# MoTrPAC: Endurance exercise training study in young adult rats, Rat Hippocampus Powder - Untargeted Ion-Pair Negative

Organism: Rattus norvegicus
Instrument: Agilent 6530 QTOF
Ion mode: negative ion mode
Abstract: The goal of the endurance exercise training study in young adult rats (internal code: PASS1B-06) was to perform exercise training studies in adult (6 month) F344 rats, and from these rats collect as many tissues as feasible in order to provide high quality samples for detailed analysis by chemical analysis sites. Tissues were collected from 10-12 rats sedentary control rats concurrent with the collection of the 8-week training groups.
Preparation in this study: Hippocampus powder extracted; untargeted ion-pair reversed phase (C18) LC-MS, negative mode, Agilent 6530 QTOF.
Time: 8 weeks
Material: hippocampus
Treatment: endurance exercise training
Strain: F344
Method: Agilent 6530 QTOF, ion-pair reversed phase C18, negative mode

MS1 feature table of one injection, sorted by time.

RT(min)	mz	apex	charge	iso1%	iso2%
15.77	952.404	2.5e3	1	38	-
15.77	1028.432	9.4e2	-	-	-
15.77	650.266	9.3e2	-	-	-
15.78	670.331	3.7e3	-	-	-
15.78	583.377	3.1e3	1	30	-
15.78	464.313	2.3e3	1	35	-
15.78	1095.217	1.6e3	-	-	-
15.78	771.443	1.0e3	-	-	-
15.78	564.363	9.3e2	-	-	-
15.80	566.100	9.8e2	-	-	-
15.82	1122.997	1.7e3	-	-	-
15.82	495.139	9.8e2	-	-	-
15.83	1032.369	1.4e3	1	51	-
15.83	908.529	9.7e2	-	-	-
15.85	329.249	2.7e3	-	-	-
15.85	868.062	1.5e3	1	30	-
15.85	712.440	1.1e3	-	-	-
15.85	414.229	1.0e3	-	-	-
15.87	715.416	2.9e3	1	58	-
15.87	569.358	2.6e3	1	41	-
15.87	877.501	1.5e3	1	62	-
15.87	494.331	1.5e3	-	-	-
15.87	898.505	1.0e3	-	-	-
15.87	906.532	9.2e2	-	-	-
15.88	701.400	1.9e3	1	33	-
15.88	316.921	1.6e3	-	-	-
15.90	486.876	2.1e3	-	-	-
15.90	907.530	1.8e3	-	-	-
15.90	995.973	1.0e3	-	-	-
15.90	556.983	9.1e2	-	-	-
15.92	566.382	1.6e3	1	44	-
15.92	905.513	1.2e3	-	-	-
15.92	764.558	9.3e2	-	-	-
15.93	1075.152	2.6e3	1	42	-
15.93	562.356	1.6e3	1	54	-
15.93	396.146	1.3e3	-	-	-
15.93	1012.179	9.8e2	-	-	-
15.93	496.312	9.0e2	-	-	-
15.95	905.197	4.1e3	-	-	-
15.95	562.312	3.4e3	1	42	-
15.95	552.350	2.9e3	-	-	-
15.95	1160.129	2.6e3	1	29	-
15.95	574.333	1.3e3	1	48	-
15.95	647.291	1.2e3	-	-	-
15.95	610.370	1.2e3	-	-	-
15.95	570.346	9.7e2	-	-	-
15.97	415.308	1.7e3	-	-	-
15.97	644.317	1.3e3	-	-	-
15.97	728.644	1.3e3	-	-	-
15.97	283.264	1.2e3	-	-	-
15.97	416.308	9.9e2	-	-	-
15.98	1003.675	2.8e3	1	74	-
15.98	1088.650	1.8e3	1	65	-
15.98	1097.221	1.2e3	-	-	-
16.00	508.340	1.8e3	-	-	-
16.00	1173.628	1.2e3	1	89	-
16.00	1051.517	1.1e3	-	-	-
16.00	848.545	1.1e3	-	-	-
16.02	1193.694	4.1e3	1	45	-
16.02	583.469	2.3e3	1	49	-
16.02	752.335	2.1e3	-	-	-
16.02	749.359	1.8e3	-	-	-
16.02	746.384	1.6e3	-	-	-
16.02	1105.742	1.2e3	1	85	-
16.02	491.325	1.0e3	-	-	-
16.02	496.305	1.0e3	-	-	-
16.02	834.529	1.0e3	-	-	-
16.02	919.510	9.9e2	-	-	-
16.02	828.612	9.9e2	-	-	-
16.03	305.249	2.6e3	-	-	-
16.03	510.165	1.4e3	-	-	-
16.03	327.197	1.3e3	-	-	-
16.03	589.194	1.1e3	-	-	-
16.03	437.143	1.1e3	-	-	-
16.03	829.616	1.0e3	-	-	-
16.03	922.287	9.7e2	-	-	-
16.03	611.528	9.5e2	-	-	-
16.05	618.432	3.5e3	1	57	-
16.05	860.599	3.1e3	1	49	15
16.05	863.574	3.0e3	1	46	-
16.05	501.242	2.8e3	1	25	-
16.05	425.189	2.4e3	-	-	-
16.05	507.190	2.0e3	1	35	-
16.05	506.326	1.8e3	-	-	-
16.05	586.531	1.6e3	-	-	-
16.05	945.576	1.5e3	1	47	-
16.05	700.434	1.4e3	-	-	-
16.05	837.310	1.3e3	-	-	-
16.05	948.550	1.3e3	1	80	-
16.05	592.169	1.1e3	-	-	-
16.05	697.461	1.1e3	-	-	-
16.05	1040.037	9.5e2	-	-	-
16.07	504.217	3.3e3	-	-	-
16.07	811.677	2.3e3	1	62	-
16.07	923.864	1.3e3	1	82	-
16.08	586.220	1.3e3	-	-	-
16.08	1182.197	1.1e3	-	-	-
16.08	866.302	1.1e3	1	62	-
16.10	608.394	3.6e3	1	39	-
16.12	696.348	1.4e3	1	59	-
16.12	505.220	9.9e2	-	-	-
16.12	528.474	9.2e2	-	-	-
16.12	1121.231	9.0e2	-	-	-
16.12	904.551	9.0e2	-	-	-
16.12	1036.256	8.8e2	1	57	-
16.13	951.280	1.1e3	1	52	-
16.13	781.322	1.1e3	-	-	-
16.15	669.459	1.6e3	-	-	-
16.15	854.626	1.1e3	-	-	-
16.15	644.447	1.1e3	1	56	-
16.15	604.365	9.3e2	-	-	-
16.17	416.242	3.0e3	-	-	-
16.17	641.475	1.4e3	-	-	-
16.18	635.502	4.2e3	1	63	-
16.18	667.490	3.3e3	1	42	-
16.18	451.204	3.1e3	-	-	-
16.18	670.464	3.1e3	1	52	-
16.18	571.854	3.0e3	-	-	-
16.18	527.257	2.4e3	-	-	-
16.18	401.899	2.3e3	-	-	-
16.18	413.267	2.2e3	1	44	-
16.18	530.233	2.2e3	1	34	-
16.18	463.159	1.6e3	-	-	-
16.18	732.453	1.3e3	1	60	-
16.18	612.234	1.3e3	-	-	-
16.18	949.881	1.1e3	-	-	-
16.18	752.466	1.0e3	-	-	-
16.18	717.502	1.0e3	-	-	-
16.18	536.181	9.2e2	-	-	-
16.20	533.208	2.2e3	-	-	-
16.20	889.725	2.0e3	1	53	-
16.20	611.543	1.8e3	1	59	-
16.20	889.583	9.9e2	-	-	-
16.20	618.184	9.3e2	-	-	-
16.22	231.944	1.9e3	-	-	-
16.22	609.260	9.8e2	-	-	-
16.23	615.209	1.2e3	-	-	-
16.23	950.884	9.5e2	1	81	-
16.27	549.292	4.1e3	1	29	-
16.27	634.271	2.8e3	1	36	-
16.27	804.225	2.7e3	-	-	-
16.27	889.201	2.3e3	1	37	-
16.27	1059.157	1.6e3	1	45	-
16.27	929.112	1.0e3	-	-	-
16.27	1165.925	9.5e2	-	-	-
16.28	719.247	2.5e3	-	-	-
16.28	974.179	2.2e3	1	41	-
16.28	546.317	1.4e3	-	-	-
16.28	1144.132	1.3e3	-	-	-
16.28	706.546	1.0e3	-	-	-
16.28	736.055	9.6e2	-	-	-
16.30	933.542	1.2e3	-	-	-
16.33	1038.019	1.7e3	-	-	-
16.33	906.013	9.6e2	-	-	-
16.35	821.033	9.8e2	-	-	-
16.37	444.315	1.8e3	-	-	-
16.37	569.358	1.3e3	-	-	-
16.37	750.071	1.0e3	-	-	-
16.37	913.767	9.3e2	-	-	-
16.37	568.317	9.1e2	-	-	-
16.40	506.244	1.5e3	-	-	-
16.40	445.368	9.7e2	-	-	-
16.40	491.328	8.9e2	-	-	-
16.42	492.320	1.4e3	-	-	-
16.42	781.080	1.1e3	-	-	-
16.42	1124.208	9.1e2	-	-	-
16.43	889.522	1.4e3	1	70	-
16.43	1083.723	1.0e3	-	-	-
16.43	443.248	9.4e2	-	-	-
16.43	981.952	9.2e2	-	-	-
16.45	130.944	1.5e3	-	-	-
16.45	913.583	1.5e3	1	73	-
16.45	467.287	1.5e3	1	50	-
16.45	870.555	9.6e2	-	-	-
16.47	656.831	4.0e3	-	-	-
16.47	1077.143	1.1e3	-	-	-
16.47	1039.229	8.9e2	-	-	-
16.48	861.505	1.9e3	1	60	-
16.48	307.265	9.2e2	-	-	-
16.50	559.956	9.0e2	-	-	-
16.51	733.610	9.4e2	-	-	-
16.53	1115.499	2.3e3	2	111	-
16.53	1158.488	1.4e3	-	-	-
16.53	1094.016	9.8e2	2	157	-
16.55	1083.023	3.0e3	2	101	-
16.55	879.510	1.1e3	-	-	-
16.55	825.600	1.0e3	-	-	-
16.55	937.577	9.2e2	-	-	-
16.55	1063.124	9.2e2	-	-	-
16.56	1104.466	1.4e3	-	-	-
16.60	748.483	1.3e3	1	72	-
16.60	572.311	9.1e2	-	-	-
16.60	704.569	9.1e2	-	-	-
16.61	851.538	1.3e3	-	-	-
16.61	459.329	1.0e3	-	-	-
16.61	904.561	9.9e2	-	-	-
16.61	826.490	9.0e2	-	-	-
16.63	878.513	2.0e3	-	-	-
16.63	907.540	1.7e3	-	-	-
16.63	1019.491	1.6e3	-	-	-
